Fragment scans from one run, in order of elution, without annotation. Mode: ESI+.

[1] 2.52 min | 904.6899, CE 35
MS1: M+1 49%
<productMz>114.042 133.085 141.040 146.823 216.878 325.126 331.108 332.017 350.411 389.114 548.248 603.532 605.546 606.552 800.055</productMz>
<intensity>110 442 156 202 208 215 208 208 217 213 218 334 486 999 211</intensity>

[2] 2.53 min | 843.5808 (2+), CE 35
<productMz>140.028 153.248 173.462 177.112 179.891 186.499 230.910 251.754 269.431 277.431 451.828 518.941 929.773</productMz>
<intensity>76 68 999 149 86 98 87 98 89 84 88 97 129</intensity>

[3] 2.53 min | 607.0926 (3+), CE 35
<productMz>146.093 147.333 147.340 147.348 147.357 147.365 147.373 173.458 173.465 177.111 185.449 187.570 213.276 214.225 231.849 278.291 281.605 336.422 341.340 357.067 381.278 503.651 506.673 591.357 637.323 648.578 840.215 1778.963</productMz>
<intensity>241 241 533 438 539 618 370 437 401 999 240 269 269 258 289 250 269 380 293 309 297 258 277 793 301 296 354 384</intensity>

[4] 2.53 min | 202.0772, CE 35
<productMz>58.065 58.976 178.023 202.077</productMz>
<intensity>48 31 32 999</intensity>

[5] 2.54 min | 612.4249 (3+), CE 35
<productMz>147.341 147.351 147.358 147.367 147.377 147.385 173.459 177.111 181.052 333.238 511.611 595.344 595.476 721.963 800.689 843.591 1151.161 1357.660 1462.616 1728.223</productMz>
<intensity>295 277 515 215 332 208 396 216 212 241 244 379 999 271 277 352 264 301 277 248</intensity>

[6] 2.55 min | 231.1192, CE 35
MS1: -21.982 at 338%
<productMz>72.933 86.060 103.096 107.977 108.881 128.915 158.896 162.127 164.097 168.188 219.213 226.784 231.120</productMz>
<intensity>164 140 122 126 137 136 125 125 138 143 154 127 999</intensity>

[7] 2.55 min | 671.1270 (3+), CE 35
<productMz>165.782 173.458 173.465 173.591 173.677 177.112 211.424 225.215 299.167 380.538 541.974 647.489 749.837 969.281 1459.345</productMz>
<intensity>557 999 736 594 550 793 620 716 727 817 786 742 742 799 779</intensity>

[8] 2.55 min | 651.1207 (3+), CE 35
<productMz>173.462 177.053 177.111 178.898 219.845 225.424 267.957 327.202 447.411 536.884 564.856 646.384 849.570 1256.897 1744.522</productMz>
<intensity>999 104 252 99 138 105 115 122 128 116 123 119 124 140 174</intensity>

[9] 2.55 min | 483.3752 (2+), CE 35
<productMz>97.993 98.592 98.749 99.581 99.604 104.542 107.066 110.167 133.085 142.613 159.076 173.463 177.111 184.689 189.609 194.435 195.948 216.000 232.781 340.208 421.305 567.744</productMz>
<intensity>72 79 68 75 89 80 83 86 461 112 239 999 229 118 149 127 132 149 130 220 417 152</intensity>

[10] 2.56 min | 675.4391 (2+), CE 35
<productMz>126.460 128.821 133.085 173.462 218.066 227.200 228.203 323.318 331.175 332.201 337.220 338.761 579.714 837.003 858.847 929.584 980.517 992.626 1090.624</productMz>
<intensity>56 62 298 932 82 999 312 79 131 86 86 93 95 111 97 102 84 101 126</intensity>

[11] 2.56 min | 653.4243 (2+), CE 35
<productMz>130.081 133.085 137.976 141.696 147.334 147.345 147.354 147.365 147.374 149.580 173.464 177.112 182.238 191.365 227.200 230.131 245.799 282.013 311.606 338.601 345.091 416.998 418.673 592.023 638.160 661.041 1045.587 1240.668</productMz>
<intensity>68 122 70 84 92 88 170 87 105 70 122 116 75 79 999 82 75 93 87 97 90 79 113 86 115 107 112 103</intensity>

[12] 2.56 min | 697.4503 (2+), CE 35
<productMz>122.569 124.793 133.085 144.254 173.459 201.238 227.200 244.499 259.827 277.047 307.963 390.432 501.657 648.992 663.533 680.415</productMz>
<intensity>27 36 200 41 556 47 999 43 45 53 48 46 54 52 45 70</intensity>

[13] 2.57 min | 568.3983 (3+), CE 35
<productMz>147.080 155.013 163.970 173.458 173.467 177.111 221.137 259.210 304.177 313.308 324.490 331.206 370.776 389.057 551.449 805.953 871.288 1322.286 1415.059</productMz>
<intensity>87 67 67 999 276 187 178 79 73 76 89 79 88 79 342 89 77 103 106</intensity>

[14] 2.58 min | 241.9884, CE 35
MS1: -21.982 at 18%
<productMz>61.061 120.052 141.065</productMz>
<intensity>999 852 858</intensity>

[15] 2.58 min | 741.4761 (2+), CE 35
<productMz>127.912 128.339 129.263 131.572 132.409 133.085 136.950 143.647 144.120 173.462 177.111 189.959 190.029 227.200 272.447 283.173 289.127 314.507 318.139 461.259 472.311 490.220 714.533 998.519 1129.147</productMz>
<intensity>41 40 36 52 43 214 43 42 38 684 75 48 44 999 64 65 54 56 60 57 53 59 55 62 66</intensity>

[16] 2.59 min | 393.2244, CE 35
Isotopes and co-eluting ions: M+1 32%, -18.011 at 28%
<productMz>95.881 133.060 153.032 244.780 375.215 393.224</productMz>
<intensity>162 268 166 158 326 999</intensity>

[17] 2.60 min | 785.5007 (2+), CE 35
<productMz>133.085 140.928 144.004 148.098 166.085 173.453 173.464 177.112 184.073 184.833 199.202 227.200 228.203 314.396 486.008 512.402 632.908 730.416 777.037 1252.435</productMz>
<intensity>262 46 49 45 52 178 487 79 588 60 55 999 99 62 69 62 57 60 72 69</intensity>

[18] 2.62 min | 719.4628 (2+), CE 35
<productMz>124.208 133.085 143.154 145.062 173.462 184.071 193.728 207.395 227.200 240.339 263.500 279.972 287.597 475.643 485.039 1405.870</productMz>
<intensity>108 244 106 106 999 138 136 132 806 128 140 140 134 144 164 195</intensity>

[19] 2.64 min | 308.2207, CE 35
<productMz>173.459 219.173 290.210 308.221</productMz>
<intensity>28 6 64 999</intensity>

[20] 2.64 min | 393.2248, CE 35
<productMz>73.028 76.926 89.059 133.085 220.176 259.857 375.297</productMz>
<intensity>456 322 999 522 366 333 331</intensity>

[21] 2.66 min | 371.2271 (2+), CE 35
<productMz>86.096 86.669 89.059 92.889 96.542 98.290 100.168 114.249 124.665 133.085 171.350 173.455 173.465 177.111 211.027 211.154 221.137 227.602 231.919 268.262 373.079 403.717</productMz>
<intensity>59 48 999 41 46 45 53 56 61 619 68 359 508 288 73 74 96 82 75 163 85 96</intensity>

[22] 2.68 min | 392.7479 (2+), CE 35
<productMz>87.832 88.133 89.059 89.061 102.066 107.336 119.448 124.473 133.085 136.725 139.861 147.863 151.096 162.182 173.462 177.112 180.161 186.144 190.067 219.070 295.581 491.150 537.022 541.485 644.281 702.917 719.482 770.798</productMz>
<intensity>50 55 392 51 64 62 74 78 303 72 91 101 122 102 999 212 104 91 95 374 115 120 119 114 120 116 120 132</intensity>

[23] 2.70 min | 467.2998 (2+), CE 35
<productMz>95.407 102.067 109.696 110.637 116.779 117.090 121.360 123.777 127.462 133.085 173.463 177.111 190.304 199.125 221.138 224.662 239.147 239.965 255.188 283.174 353.216 379.267 450.273 450.777 484.254 635.386 713.742 924.557</productMz>
<intensity>41 110 37 39 44 48 46 59 48 999 389 448 54 243 245 57 71 60 60 103 121 60 108 83 61 68 63 71</intensity>

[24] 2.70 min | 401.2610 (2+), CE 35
<productMz>87.044 89.059 124.080 133.085 146.696 147.341 147.350 147.360 147.370 147.380 147.513 155.098 173.459 177.111 195.513 195.526 196.065 199.125 221.137 247.916 276.602 289.669 320.664 360.374 368.883 382.367 503.307 614.679</productMz>
<intensity>130 999 109 986 96 112 147 142 169 111 106 99 237 444 104 96 108 170 147 106 107 120 119 117 115 152 144 129</intensity>

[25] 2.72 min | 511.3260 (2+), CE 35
<productMz>102.067 124.080 131.070 133.085 134.089 155.098 173.455 173.465 177.111 199.124 221.137 221.639 229.650 239.148 243.150 265.163 283.174 309.190 327.200 353.216 494.300 502.813 635.385 679.409 696.436 740.459 767.458 784.483</productMz>
<intensity>92 74 70 999 68 79 76 150 451 178 271 60 43 40 100 69 86 56 70 50 63 100 48 64 56 50 47 73</intensity>

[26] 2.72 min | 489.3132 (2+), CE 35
<productMz>102.067 124.080 133.085 134.089 155.098 173.461 177.111 199.124 199.626 221.137 243.150 265.163 283.173 309.189 353.215 443.057 472.287 472.787 565.535 679.409 696.439 723.436 740.459 767.458 784.486 811.491 828.519 848.304</productMz>
<intensity>102 72 999 60 80 328 446 187 52 258 104 48 59 66 84 41 108 51 47 91 48 68 92 67 60 46 53 51</intensity>

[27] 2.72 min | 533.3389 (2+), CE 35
<productMz>102.067 117.090 124.080 131.070 133.085 134.089 147.361 173.462 177.111 178.115 199.124 221.137 243.151 265.163 283.173 309.190 353.215 397.242 516.313 516.814 525.327 696.439 723.431 740.464 784.488 811.485 828.506 872.540</productMz>
<intensity>49 55 61 50 999 53 51 65 487 50 222 345 107 64 55 49 83 49 67 47 60 49 62 80 78 81 60 84</intensity>

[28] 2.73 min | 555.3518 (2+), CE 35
<productMz>133.085 173.456 173.466 177.111 199.124 221.138 229.651 243.150 283.174 353.217 397.244 441.268 538.325 546.839 723.436 740.461 741.469 767.459 784.489 811.489 828.516 872.537 873.541 899.536 916.564 942.095 960.587 964.752</productMz>
<intensity>999 222 179 491 181 362 77 125 109 69 79 63 94 145 54 71 52 88 84 118 98 104 71 91 91 52 56 57</intensity>

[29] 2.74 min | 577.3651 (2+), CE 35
<productMz>131.069 133.085 134.089 173.459 175.096 177.111 178.115 199.124 221.137 221.639 222.141 243.150 252.166 265.163 283.174 309.189 353.216 560.842 569.353 672.819 741.468 812.493 829.516 830.513 873.538 917.569 961.599 1005.622</productMz>
<intensity>74 999 111 431 80 433 56 106 313 144 74 72 73 60 83 85 61 105 152 54 65 59 78 55 81 58 74 87</intensity>

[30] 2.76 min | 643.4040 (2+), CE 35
<productMz>117.090 131.069 133.085 134.089 173.457 173.466 177.111 177.613 199.125 207.637 221.137 221.639 265.164 626.881 627.378 635.393 635.891 648.363 917.567 944.571 961.593 962.596 1005.619 1006.627 1049.644 1050.649 1076.641 1093.679</productMz>
<intensity>79 66 999 126 118 51 555 70 87 68 289 103 71 65 80 93 57 50 63 53 57 57 80 80 89 61 56 73</intensity>

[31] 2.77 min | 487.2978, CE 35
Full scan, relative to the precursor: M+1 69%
<productMz>72.028 89.059 118.866 145.944 250.207 282.999 403.819</productMz>
<intensity>482 999 495 534 451 532 490</intensity>

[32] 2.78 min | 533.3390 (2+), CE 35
<productMz>102.067 117.090 126.676 131.020 131.069 133.085 154.196 155.098 173.455 173.464 175.096 177.111 199.125 221.137 221.149 235.490 243.150 243.651 327.199 415.116 471.235 516.312 723.429 767.463 809.406 828.517 856.508 900.773</productMz>
<intensity>70 67 40 42 52 999 54 65 130 434 83 427 153 314 55 61 128 59 68 58 67 78 75 123 64 71 63 63</intensity>

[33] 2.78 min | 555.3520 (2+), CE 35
<productMz>117.091 133.085 134.089 155.098 173.460 177.111 199.124 199.626 221.137 229.650 243.150 265.164 283.174 327.200 353.215 371.227 434.563 546.839 679.405 707.192 717.694 767.465 784.489 811.487 828.509 855.507 872.536 978.274</productMz>
<intensity>52 999 52 84 153 441 164 57 229 87 66 69 55 45 56 78 44 94 66 50 46 49 67 62 47 50 104 49</intensity>

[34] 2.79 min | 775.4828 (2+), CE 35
<productMz>133.085 150.711 155.374 162.992 165.660 173.458 173.467 177.111 178.310 199.124 211.883 213.617 221.137 229.467 345.010 355.067 1269.962</productMz>
<intensity>999 140 144 123 132 565 276 649 143 182 126 138 312 145 140 180 171</intensity>

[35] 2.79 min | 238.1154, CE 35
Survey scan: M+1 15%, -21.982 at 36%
<productMz>56.923 64.030 78.082 104.009 238.115</productMz>
<intensity>77 90 79 102 999</intensity>

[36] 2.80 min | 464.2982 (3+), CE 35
<productMz>124.080 131.069 133.085 134.089 155.098 173.464 177.111 178.114 199.124 199.626 221.137 221.638 231.184 239.149 276.210 283.175 397.245 432.855 447.403 547.336 591.357 643.141 679.410 774.688 774.770 797.182 970.606 1001.420</productMz>
<intensity>116 54 999 78 45 133 506 67 166 71 252 47 58 56 46 79 58 47 132 54 96 50 61 48 58 60 49 50</intensity>

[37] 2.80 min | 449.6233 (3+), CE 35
<productMz>129.191 132.415 133.085 147.300 147.308 147.345 147.354 147.365 147.373 155.099 173.457 173.464 177.111 199.124 221.137 265.166 296.990 334.889 344.942 599.438</productMz>
<intensity>115 112 999 164 135 281 279 194 240 160 176 245 550 193 319 173 169 186 187 181</intensity>

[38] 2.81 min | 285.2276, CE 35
<productMz>59.060 96.045 116.523 173.455 173.464 177.269 209.287</productMz>
<intensity>999 64 70 138 281 78 65</intensity>

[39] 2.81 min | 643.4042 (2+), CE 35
<productMz>117.090 124.080 131.069 133.085 134.088 173.463 175.096 177.111 199.124 221.137 229.651 243.150 251.664 265.163 283.174 309.190 327.199 353.215 634.891 635.390 828.510 855.517 872.533 916.561 960.592 1004.619 1048.641 1049.643</productMz>
<intensity>54 49 71 999 72 168 58 511 159 296 96 72 67 72 72 55 48 67 71 101 47 51 54 61 77 75 68 59</intensity>

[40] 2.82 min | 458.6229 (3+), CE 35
<productMz>128.891 133.085 134.720 135.783 164.714 173.462 186.082 189.489 308.090 310.367 333.141 557.416 737.957</productMz>
<intensity>97 200 109 85 111 999 127 119 114 114 126 117 123</intensity>

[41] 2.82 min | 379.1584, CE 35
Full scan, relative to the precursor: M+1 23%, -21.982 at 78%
<productMz>63.965 89.059 104.930 133.085 135.996 276.242 284.286 358.846 379.158</productMz>
<intensity>64 122 59 92 61 66 69 61 999</intensity>

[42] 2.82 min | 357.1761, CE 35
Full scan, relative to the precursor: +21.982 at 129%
<productMz>66.913 70.065 75.024 93.122 158.942 166.152 194.216 201.123 242.042 296.294</productMz>
<intensity>130 999 124 136 151 154 142 476 121 691</intensity>

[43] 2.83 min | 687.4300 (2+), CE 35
<productMz>133.085 150.540 153.813 163.625 169.686 173.455 173.464 177.111 179.799 197.498 232.092 266.633 347.318 413.053 419.616 604.945 635.229 780.437</productMz>
<intensity>999 263 238 250 240 419 897 893 255 280 297 267 307 276 281 272 310 336</intensity>

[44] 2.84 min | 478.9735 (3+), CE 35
<productMz>126.317 133.085 134.088 135.126 136.423 139.387 155.098 173.461 177.111 178.115 187.840 198.375 199.124 221.137 221.639 222.824 243.150 313.046 340.606 364.492 463.399 484.116 521.527 572.935 1388.920</productMz>
<intensity>83 932 130 98 83 84 170 999 479 117 99 98 213 320 126 122 102 103 117 108 190 125 119 114 129</intensity>

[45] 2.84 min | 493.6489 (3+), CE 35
<productMz>133.085 134.089 152.610 154.032 173.455 173.464 177.111 177.614 199.124 221.138 221.639 285.553 291.805 296.678 306.649 308.806 318.789 336.801 363.789 381.800 408.787 426.797 429.204 455.265 471.794 489.805 635.380 1282.677</productMz>
<intensity>999 199 95 96 271 598 696 113 282 234 166 100 147 114 104 105 183 342 351 336 146 154 125 99 799 579 143 120</intensity>

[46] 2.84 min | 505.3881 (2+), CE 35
<productMz>133.085 147.341 147.351 147.358 147.369 147.379 161.588 167.986 173.458 173.464 176.103 176.169 177.111 177.335 217.925 221.137 253.025 283.174 327.026 342.010 362.221 429.735 442.993 455.376 503.308 596.992 600.702 635.383</productMz>
<intensity>999 151 275 240 167 128 125 154 180 212 141 130 406 134 147 267 130 154 140 152 441 142 153 151 209 160 139 179</intensity>

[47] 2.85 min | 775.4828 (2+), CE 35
<productMz>131.070 133.085 155.098 173.463 175.096 177.111 199.124 221.138 229.651 243.150 265.164 273.677 309.190 353.216 397.242 766.969 767.471 775.482 960.590 1092.673 1136.693 1137.698 1180.718 1224.744 1225.750 1268.774 1269.768 1312.807</productMz>
<intensity>80 999 54 101 62 471 114 327 56 75 63 50 76 77 73 63 98 87 53 64 67 75 59 79 67 61 75 63</intensity>

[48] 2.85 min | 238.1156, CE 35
<productMz>56.001 88.104 124.085 136.113 204.239 238.115</productMz>
<intensity>163 129 154 141 159 999</intensity>

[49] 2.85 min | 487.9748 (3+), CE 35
<productMz>133.085 147.317 147.325 147.335 147.344 147.353 147.362 147.373 147.381 152.155 168.911 173.460 177.112 231.939 274.534 290.893 293.948 343.902 360.836 371.113 392.110 555.688 646.148 672.767 694.846 1057.066 1297.845 1353.603</productMz>
<intensity>985 363 344 446 644 717 696 499 500 319 345 999 333 334 331 422 353 394 364 393 372 393 469 392 472 478 445 470</intensity>

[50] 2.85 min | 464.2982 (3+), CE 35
<productMz>124.080 131.070 133.085 134.089 146.093 155.098 173.456 173.466 175.096 175.971 177.111 199.124 221.137 243.150 297.849 304.251 309.190 364.952 399.366 410.251 447.403 454.995 455.463 513.019 591.357 652.410 736.024 741.756</productMz>
<intensity>70 64 999 49 43 48 202 204 61 49 444 178 234 109 50 58 61 57 54 50 227 53 50 49 80 65 53 61</intensity>

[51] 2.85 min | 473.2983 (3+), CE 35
<productMz>127.431 128.571 133.085 137.125 159.782 159.984 173.456 173.465 190.643 197.844 198.004 301.348 664.214 858.380 861.122 865.243 954.351 965.842</productMz>
<intensity>166 173 446 242 187 195 865 999 250 236 210 245 272 321 308 289 325 326</intensity>

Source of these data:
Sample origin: Homo sapiens
Instrument: Obitrap ID-X Tribrid
Sample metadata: decomposition stage: Fresh; material: tibial bone; method: HILIC, positive ESI, metabolomics; clinical group: deceased body donor; time: 2-10 days (fresh, pre-placement)
Dataset: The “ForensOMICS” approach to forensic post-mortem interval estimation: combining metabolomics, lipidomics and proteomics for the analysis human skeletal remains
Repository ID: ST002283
